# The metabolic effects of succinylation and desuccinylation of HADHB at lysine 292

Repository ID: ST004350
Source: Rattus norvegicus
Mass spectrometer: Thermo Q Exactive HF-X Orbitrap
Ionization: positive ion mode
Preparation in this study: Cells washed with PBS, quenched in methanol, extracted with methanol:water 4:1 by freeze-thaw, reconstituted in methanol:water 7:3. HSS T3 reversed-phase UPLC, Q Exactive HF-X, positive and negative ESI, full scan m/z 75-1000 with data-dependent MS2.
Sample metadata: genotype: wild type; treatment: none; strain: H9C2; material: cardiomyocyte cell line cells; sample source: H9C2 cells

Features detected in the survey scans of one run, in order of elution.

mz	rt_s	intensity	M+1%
143.0341	152	2.3e6	-
272.1788	152	1.9e6	-
245.1865	152	1.8e6	-
572.0130	152	1.2e6	-
484.8592	152	1.0e6	-
318.6920	152	9.5e5	-
337.6885	153	3.6e6	-
307.6980	153	3.1e6	40
291.1453	153	3.0e6	-
295.1299	153	1.9e6	-
495.2221	153	1.9e6	-
659.3360	153	1.8e6	67
416.2507	153	1.6e6	-
786.1690	153	1.3e6	-
295.1711	153	1.0e6	-
281.1596	153	1.0e6	-
439.1022	153	9.2e5	-
407.2281	154	3.5e6	22
323.6832	154	3.2e6	36
237.1231	154	2.7e6	-
348.0714	154	1.5e6	-
312.8500	154	1.4e6	-
299.6996	155	3.0e6	-
375.0187	155	1.3e6	-
267.0429	155	1.1e6	-
411.2272	155	1.1e6	-
536.2942	155	9.4e5	-
175.0339	155	9.6e6	8
375.2188	155	1.3e6	-
319.1364	155	1.2e6	-
338.6912	155	1.0e6	-
372.2197	156	4.2e6	49
314.7054	156	2.9e6	43
491.2531	156	2.3e6	69
346.6023	156	1.2e6	-
346.8033	156	1.1e6	-
375.4190	156	9.7e5	-
330.8426	156	9.6e5	-
374.5369	156	9.3e5	-
518.6096	157	2.8e6	85
518.9399	157	2.6e6	62
498.6167	157	1.5e6	-
524.7713	157	1.1e6	74
368.0952	157	1.0e6	-
458.2413	157	1.0e6	-
321.1311	158	7.5e6	14
373.9645	158	3.4e6	51
510.2498	158	1.8e6	-
99.0808	158	1.7e6	-
213.9826	158	1.5e6	-
510.0513	158	1.4e6	-
311.8331	158	1.1e6	-
898.4653	158	1.0e6	-
356.4517	158	9.4e5	-
215.0891	158	2.3e6	-
319.2112	158	2.0e6	40
318.5244	158	1.3e6	-
498.4495	158	1.2e6	-
687.6693	158	1.0e6	-
331.1862	158	9.4e5	-
362.5137	158	9.0e5	-
669.2979	159	1.6e6	-
405.9474	159	1.4e6	-
312.6829	159	1.3e6	-
535.8915	159	9.6e5	-
474.9430	159	9.5e5	-
120.0813	160	8.2e6	11
305.6576	160	6.2e6	-
213.1430	160	3.6e6	50
669.0941	160	1.9e6	-
584.7950	160	1.8e6	73
237.1297	160	1.7e6	-
388.2031	160	1.7e6	-
536.2994	160	1.5e6	-
204.9950	160	1.5e6	-
519.1393	160	1.2e6	-
436.1446	160	1.2e6	-
631.3177	160	1.2e6	81
459.2684	160	1.0e6	-
406.1986	160	9.2e5	-
409.2297	161	5.0e6	73
402.7350	161	4.1e6	27
320.0797	161	2.1e6	-
137.0592	161	2.1e6	-
380.2137	161	1.6e6	53
536.0980	161	1.3e6	-
362.2213	161	1.3e6	-
410.4809	161	1.3e6	-
247.6527	161	1.0e6	-
498.1148	161	1.0e6	-
400.1235	161	9.8e5	-
378.1328	161	9.4e5	-
256.2639	161	9.0e5	-
268.8252	161	6.4e6	43
181.0838	161	4.0e6	-
231.1208	161	3.2e6	-
141.0913	161	2.7e6	-
361.2129	162	5.7e6	56
712.5052	162	2.6e6	-
209.1385	162	1.7e6	-
291.1006	162	1.4e6	-
328.7032	162	1.2e6	-
760.3874	162	1.0e6	-
119.0354	162	9.7e5	-
246.1703	163	6.5e6	-
623.4402	163	4.0e6	-
346.1973	163	3.4e6	20
623.5674	163	3.1e6	-
712.0729	163	2.3e6	-
498.2822	163	2.1e6	-
153.1389	163	2.0e6	-
379.2171	163	1.9e6	-
130.1226	163	1.4e6	-
702.3414	163	1.1e6	-
277.1436	163	1.1e6	-
421.2268	163	9.5e5	-
297.0841	164	8.4e6	-
623.3185	164	5.7e6	-
469.7426	164	5.6e6	56
469.9924	164	5.0e6	29
261.6405	164	4.5e6	29
245.1000	164	3.3e6	-
318.2013	164	2.4e6	-
623.0644	164	2.2e6	-
508.2935	164	2.1e6	71
231.6389	164	1.4e6	-
223.1177	164	1.3e6	-
448.2561	164	1.3e6	-
355.2248	164	1.2e6	-
376.5961	164	1.0e6	-
623.1902	164	3.4e6	69
376.1934	164	3.0e6	-
712.2158	164	2.9e6	-
376.3940	164	2.5e6	-
375.9946	164	2.3e6	-
333.6686	164	2.2e6	41
623.8159	164	1.6e6	-
83.0634	164	1.5e6	-
711.9307	164	1.3e6	-
401.9342	164	1.3e6	-
148.1061	164	1.1e6	-
354.9375	164	1.1e6	-
341.4060	165	4.2e6	-
712.3596	165	2.7e6	-
221.1223	165	2.5e6	-
343.2198	165	1.2e6	-
667.0903	166	9.1e6	-
795.3098	166	2.1e6	-
426.7558	166	2.1e6	-
426.5045	166	2.0e6	72
263.1393	166	1.7e6	-
338.1942	166	1.6e6	-
372.2206	166	1.4e6	-
220.1179	166	1.4e6	-
414.1287	166	1.3e6	-
712.6468	166	1.1e6	-
478.7472	166	9.6e5	-
118.0472	166	9.6e5	-
666.8406	167	8.1e6	87
341.6065	167	4.1e6	-
341.8068	167	3.0e6	-
279.1854	167	2.0e6	-
614.1874	167	1.9e6	-
311.5153	167	1.8e6	63
407.7376	167	1.7e6	-
351.1662	167	1.4e6	-
325.6690	167	5.7e6	38
461.7474	167	1.9e6	-
227.1440	167	1.8e6	-
574.4955	167	1.3e6	-
641.4501	167	1.3e6	-
336.1624	167	9.6e5	-
129.1024	168	9.8e6	-
552.7308	168	8.2e6	-
552.8424	168	5.2e6	-
327.1763	168	3.3e6	46
619.3197	168	2.9e6	-
615.8154	168	2.2e6	-
337.4363	168	1.6e6	-
703.6477	168	1.3e6	-
274.1110	168	1.3e6	-
329.2193	168	1.2e6	-
218.9847	168	1.2e6	-
155.3570	168	1.1e6	-
78.9278	168	9.9e5	-
155.2944	168	9.2e5	-
828.7600	169	4.5e6	-
275.1429	169	4.4e6	-
695.0759	169	3.4e6	-
615.6913	169	3.4e6	-
612.1878	169	3.1e6	-
395.2409	169	2.6e6	-
608.3141	169	2.6e6	-
431.2456	169	2.6e6	-
608.1919	169	1.9e6	-
617.6887	169	1.8e6	-
156.1018	169	1.8e6	-
699.3529	169	1.7e6	-
703.3624	169	1.7e6	-
701.6386	169	1.6e6	-
